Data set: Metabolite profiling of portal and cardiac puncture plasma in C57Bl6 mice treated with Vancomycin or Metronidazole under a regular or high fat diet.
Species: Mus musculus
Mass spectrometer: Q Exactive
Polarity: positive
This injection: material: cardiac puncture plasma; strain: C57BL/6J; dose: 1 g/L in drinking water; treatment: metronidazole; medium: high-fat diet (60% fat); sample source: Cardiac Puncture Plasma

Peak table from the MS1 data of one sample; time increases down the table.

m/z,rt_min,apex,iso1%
132.101,7.59,1.1e6,-
470.157,7.60,3.1e5,20
239.147,7.60,1.7e5,-
548.369,7.61,7.8e5,35
260.184,7.61,6.5e5,17
377.230,7.61,2.1e5,41
614.335,7.61,4.2e5,39
132.101,7.61,1.3e6,-
574.380,7.61,7.2e5,30
151.096,7.62,2.9e5,6
130.122,7.62,2.2e5,-
142.085,7.62,2.1e5,-
195.002,7.62,1.8e5,-
245.074,7.62,7.5e5,-
195.122,7.62,5.2e5,-
144.981,7.62,4.4e5,-
173.020,7.62,3.5e5,-
88.112,7.62,1.9e5,-
90.976,7.63,2.5e6,-
634.304,7.63,6.2e5,34
142.947,7.64,9.2e5,-
164.929,7.64,6.0e5,-
171.185,7.64,4.8e5,12
146.979,7.64,2.7e5,-
206.039,7.64,2.0e5,-
145.169,7.64,1.7e5,-
144.065,7.65,3.0e5,7
162.075,7.65,2.9e6,6
612.319,7.65,2.1e5,30
100.075,7.65,1.9e5,-
572.366,7.65,5.0e5,35
401.259,7.65,2.6e5,42
128.106,7.65,2.5e5,-
590.355,7.65,2.4e5,40
173.200,7.65,2.2e5,-
538.384,7.66,2.2e6,32
550.384,7.66,2.0e6,36
118.085,7.66,1.7e6,-
242.924,7.66,7.4e5,-
180.903,7.66,5.3e5,-
650.278,7.66,3.0e5,41
628.294,7.66,2.8e5,32
174.937,7.66,2.6e5,-
608.307,7.66,2.0e5,44
158.921,7.66,6.7e5,-
443.269,7.66,4.8e5,42
139.122,7.66,2.2e5,-
258.897,7.67,1.5e6,-
196.877,7.67,8.1e5,-
260.895,7.67,2.3e5,-
588.339,7.67,6.9e5,29
106.950,7.67,6.8e5,-
342.858,7.67,3.7e5,-
510.352,7.67,3.6e5,29
189.051,7.67,3.5e5,-
280.837,7.67,3.3e5,-
480.342,7.67,3.0e5,31
576.338,7.68,7.1e5,31
233.077,7.68,4.0e5,-
190.911,7.68,2.8e6,2
174.895,7.68,1.5e6,-
453.734,7.68,4.0e5,38
176.893,7.68,2.5e5,-
112.895,7.68,2.0e5,-
411.724,7.68,1.8e5,25
594.740,7.68,1.8e5,-
364.798,7.68,1.8e5,-
212.850,7.69,2.0e6,-
296.811,7.69,4.4e5,-
426.819,7.69,4.2e5,-
380.771,7.69,3.0e5,-
510.781,7.69,2.9e5,-
277.103,7.69,2.1e5,-
526.755,7.69,9.3e5,11
626.688,7.69,6.0e5,-
214.849,7.69,3.7e5,-
464.199,7.69,3.5e5,57
462.763,7.69,2.3e5,-
458.767,7.70,2.8e6,6
542.728,7.70,2.0e6,-
374.806,7.70,1.6e6,5
358.832,7.70,1.4e6,5
442.793,7.70,1.3e6,9
690.250,7.70,7.4e5,50
294.841,7.70,6.9e5,-
610.713,7.70,4.8e5,-
126.920,7.70,3.7e5,-
612.712,7.70,2.8e5,-
712.645,7.70,2.6e5,-
778.633,7.70,2.0e5,-
794.608,7.70,1.9e5,-
166.950,7.70,1.8e5,-
105.110,7.70,1.4e6,-
544.726,7.70,1.0e6,12
79.989,7.70,3.9e5,-
210.881,7.70,3.6e5,-
628.686,7.70,3.3e5,-
774.211,7.70,2.5e5,-
298.809,7.70,1.8e5,-
252.044,7.71,9.1e5,12
586.324,7.71,4.4e5,41
710.647,7.71,3.6e5,-
694.673,7.71,3.3e5,-
696.671,7.71,1.8e5,-
608.290,7.71,6.6e5,29
123.927,7.71,5.5e5,-
649.284,7.71,3.1e5,-
112.895,7.71,1.9e5,-
674.276,7.71,1.7e5,-
730.243,7.72,1.8e6,30
642.251,7.72,1.7e6,31
570.341,7.72,7.9e5,-
548.370,7.72,7.7e5,-
560.289,7.72,7.2e5,43
726.212,7.72,5.8e5,38
798.229,7.72,2.8e5,-
714.269,7.72,5.6e5,37
254.159,7.72,2.3e5,-
506.357,7.72,1.8e5,-
630.309,7.73,1.3e6,33
525.412,7.73,2.0e5,-
131.090,7.73,3.8e5,-
122.920,7.73,2.8e5,-
368.065,7.73,2.1e5,-
86.096,7.73,1.8e6,-
618.252,7.73,5.9e5,40
666.252,7.74,1.0e6,37
527.377,7.74,9.6e5,13
279.936,7.74,6.7e5,-
363.897,7.74,5.2e5,-
184.072,7.74,5.2e5,-
261.926,7.74,4.0e5,-
750.210,7.74,3.6e5,36
207.205,7.74,2.7e5,-
347.923,7.74,3.4e5,-
719.334,7.74,2.5e5,22
734.238,7.74,1.9e5,-
584.307,7.75,1.2e6,40
330.109,7.75,6.2e5,-
650.278,7.75,4.9e5,-
247.127,7.75,3.5e5,-
130.085,7.75,2.3e5,-
728.226,7.75,1.8e5,-
507.358,7.75,1.7e5,-
223.971,7.75,9.1e5,-
245.952,7.75,2.5e5,-
739.303,7.75,2.3e5,-
556.276,7.75,1.9e5,-
197.974,7.76,7.8e5,-
263.963,7.76,2.7e5,-
566.317,7.76,2.6e6,28
102.054,7.76,2.4e6,7
104.070,7.76,4.7e5,-
196.980,7.76,2.5e5,-
180.002,7.77,2.5e6,5
74.060,7.77,1.5e6,3
130.049,7.77,1.2e6,-
644.268,7.77,6.6e5,36
628.293,7.77,5.2e5,33
207.997,7.77,4.9e5,-
84.044,7.77,3.0e5,-
651.280,7.77,2.2e5,-
717.318,7.77,1.7e5,-
548.308,7.77,1.5e6,-
158.921,7.77,2.3e5,-
102.054,7.78,2.0e6,-
130.586,7.78,1.8e5,-
612.319,7.78,1.7e5,-
106.049,7.78,1.0e6,-
146.979,7.78,2.1e5,-
164.028,7.79,5.0e5,-
549.311,7.79,4.6e5,-
532.277,7.79,2.6e5,-
282.118,7.79,2.6e5,-
102.127,7.79,2.9e6,-
532.335,7.79,4.0e5,31
520.305,7.79,3.6e5,-
580.275,7.79,2.3e5,-
150.112,7.80,6.2e5,-
315.098,7.80,2.0e5,-
130.086,7.81,6.0e5,-
181.960,7.81,5.9e5,-
626.277,7.81,5.0e5,30
610.303,7.81,3.0e5,-
376.205,7.81,2.2e5,-
130.082,7.81,2.8e5,-
246.168,7.81,1.7e6,15
127.029,7.81,1.8e5,-
165.987,7.82,9.3e5,-
150.013,7.82,5.8e5,-
502.326,7.82,3.5e5,-
536.291,7.82,1.3e6,30
560.289,7.83,1.0e6,29
88.039,7.83,7.8e5,-
602.279,7.83,5.2e5,-
530.318,7.83,1.8e5,-
124.999,7.83,1.7e5,-
86.096,7.84,8.4e5,-
508.337,7.84,7.8e5,38
510.389,7.84,6.0e5,32
124.333,7.84,2.0e5,-
478.326,7.85,4.9e5,-
465.784,7.85,3.5e5,-
126.136,7.85,2.4e5,-
124.082,7.85,7.9e5,-
765.979,7.85,3.2e5,-
777.979,7.85,2.9e5,107
86.096,7.85,7.1e5,-
541.365,7.85,2.9e5,-
465.283,7.86,5.7e5,-
766.481,7.86,1.7e5,-
599.434,7.87,2.0e5,-
540.303,7.87,2.0e5,-
540.362,7.87,9.5e5,-
116.106,7.87,3.2e5,-
508.373,7.88,1.2e6,27
586.305,7.88,7.2e5,30
120.101,7.88,1.6e6,-
118.064,7.88,2.2e5,-
245.148,7.88,2.1e5,-
90.054,7.89,1.6e6,-
140.999,7.89,3.2e5,-
556.276,7.89,1.8e5,-
134.018,7.90,8.7e5,-
90.976,7.90,3.9e5,-
244.152,7.91,1.9e5,-
532.277,7.93,1.8e6,28
697.332,7.93,2.1e5,40
516.303,7.93,2.1e6,23
482.321,7.93,1.9e6,27
629.346,7.93,9.8e5,33
504.303,7.93,6.6e5,29
520.278,7.93,5.6e5,28
627.330,7.93,3.8e5,34
653.346,7.93,2.9e5,-
645.320,7.93,2.8e5,27
584.289,7.93,1.8e5,36
562.323,7.93,3.3e5,33
522.353,7.94,5.0e5,-
646.119,7.94,3.2e5,20
344.981,7.94,1.9e5,-
372.049,7.94,1.1e6,10
492.306,7.94,3.2e5,33
492.213,7.94,2.2e5,29
388.023,7.94,1.9e5,-
149.992,7.95,2.5e6,5
91.058,7.95,2.4e6,15
578.133,7.95,4.2e5,17
535.092,7.95,3.1e5,17
566.317,7.95,1.9e5,38
356.075,7.95,2.7e6,10
504.339,7.95,2.3e6,26
165.966,7.95,1.2e6,5
313.033,7.95,9.6e5,9
329.007,7.95,6.3e5,10
261.020,7.95,6.0e5,-
758.562,7.95,3.6e5,55
689.160,7.95,2.9e5,32
424.062,7.95,1.9e5,-
245.047,7.96,1.3e6,8
520.314,7.96,1.0e6,29
615.367,7.96,6.3e5,32
546.350,7.96,5.4e5,28
467.105,7.96,5.0e5,18
131.081,7.96,2.3e5,-
568.336,7.96,1.8e5,27
91.058,7.96,2.7e6,1
786.593,7.96,2.9e5,55
118.060,7.97,7.6e5,-
572.326,7.97,1.8e5,34
202.117,7.97,1.5e6,9
560.330,7.97,1.8e5,32
490.287,7.98,1.8e6,22
348.068,7.98,1.2e6,-
512.332,7.98,9.8e5,26
156.016,7.98,9.6e5,-
506.261,7.98,9.1e5,26
534.313,7.98,6.2e5,29
140.042,7.98,4.3e5,-
601.316,7.98,4.0e5,-
550.287,7.98,3.9e5,30
474.288,7.98,3.2e5,15
118.060,7.99,1.2e6,3
355.279,7.99,9.9e5,17
131.117,7.99,7.4e5,6
445.285,8.00,1.7e5,-
487.296,8.01,4.1e5,58
126.091,8.01,3.8e5,-
104.106,8.02,6.4e5,-
304.173,8.02,3.4e5,-
106.086,8.02,3.2e5,-
173.200,8.02,2.4e5,17
114.091,8.03,8.5e5,7
143.153,8.03,3.6e5,-
530.826,8.03,1.8e5,50
143.117,8.03,9.6e5,6
176.028,8.03,2.5e5,-
552.808,8.03,2.1e5,-
126.091,8.04,6.4e5,10
254.134,8.04,2.3e5,-
139.122,8.04,2.7e5,-
429.243,8.04,2.3e5,18
563.798,8.04,2.1e5,62
133.068,8.05,3.7e5,-
120.002,8.05,6.0e5,-
334.257,8.05,5.0e5,19
75.099,8.06,5.6e5,-
204.675,8.06,2.0e5,31
217.103,8.06,1.8e5,-
182.984,8.06,2.7e5,-
541.817,8.06,1.9e5,27
170.020,8.07,2.2e5,-
154.047,8.07,3.9e5,8
391.120,8.08,4.5e5,20
354.137,8.08,2.7e5,15
145.169,8.08,2.1e5,-
171.016,8.08,3.0e6,5
120.002,8.08,1.0e6,-
331.057,8.08,6.7e5,-
485.092,8.08,3.5e5,14
274.037,8.08,1.7e5,-
177.024,8.09,2.5e6,4
192.998,8.09,1.5e6,5
87.055,8.09,6.2e5,-
625.331,8.09,5.5e5,26
208.971,8.09,5.4e5,-
152.067,8.09,4.9e5,8
116.034,8.09,3.2e5,-
347.031,8.09,2.9e5,-
135.976,8.09,2.5e5,-
358.206,8.09,1.8e5,-
636.322,8.09,4.2e5,64
546.350,8.09,4.1e5,29
633.318,8.09,2.6e5,78
655.300,8.09,2.1e5,62
443.269,8.09,1.7e5,48
175.082,8.10,2.2e5,-
174.049,8.10,2.1e5,-
427.300,8.10,4.0e5,16
625.833,8.10,3.6e5,-
213.037,8.10,2.7e5,-
120.002,8.10,1.0e6,3
647.313,8.10,5.2e5,76
134.044,8.10,4.2e5,-
548.366,8.10,2.2e5,-
658.304,8.10,2.2e5,68
614.340,8.10,2.0e5,-
496.802,8.12,2.3e5,-
345.136,8.12,1.1e6,17
103.130,8.13,2.7e5,-
239.147,8.13,2.0e5,-
167.012,8.13,1.9e5,-
496.301,8.14,4.8e5,18
146.979,8.14,3.4e5,-
173.077,8.14,3.5e5,8
151.143,8.15,2.6e6,6
77.079,8.15,2.8e5,-
509.308,8.16,2.6e5,-
169.049,8.17,3.6e5,-
222.987,8.17,2.4e5,-
272.206,8.17,2.3e5,11
147.068,8.18,1.3e6,-
207.013,8.18,1.3e6,6
247.165,8.18,1.1e6,-
203.113,8.18,4.4e5,-
130.043,8.18,4.4e5,-
375.062,8.18,3.0e5,-
100.075,8.18,2.5e5,-
526.119,8.18,2.5e5,-
418.294,8.18,2.4e5,31
467.230,8.18,2.4e5,-
167.021,8.18,1.9e6,6
149.082,8.18,3.1e5,-
162.075,8.18,2.5e5,-
315.125,8.19,1.3e6,14
116.065,8.19,5.6e5,-
127.049,8.19,2.6e5,-
101.070,8.19,2.5e6,8
302.157,8.19,2.6e5,-
488.164,8.20,1.2e6,28
116.065,8.20,1.1e6,-
171.075,8.20,1.1e6,-
170.055,8.20,7.9e5,-
527.140,8.20,6.2e5,-
168.005,8.20,6.0e5,-
293.143,8.20,2.4e5,-
510.146,8.20,1.8e5,-
191.039,8.20,3.0e6,-
148.073,8.20,2.4e6,-
219.096,8.20,8.9e5,-
244.585,8.20,7.5e5,32
337.107,8.20,7.3e5,-
102.054,8.20,3.5e5,-
695.186,8.20,2.1e5,-
161.091,8.21,2.3e5,-
124.086,8.21,1.9e5,-
290.157,8.21,1.3e6,21
186.028,8.21,3.0e5,-
100.111,8.21,2.3e5,-
391.281,8.22,2.6e5,-
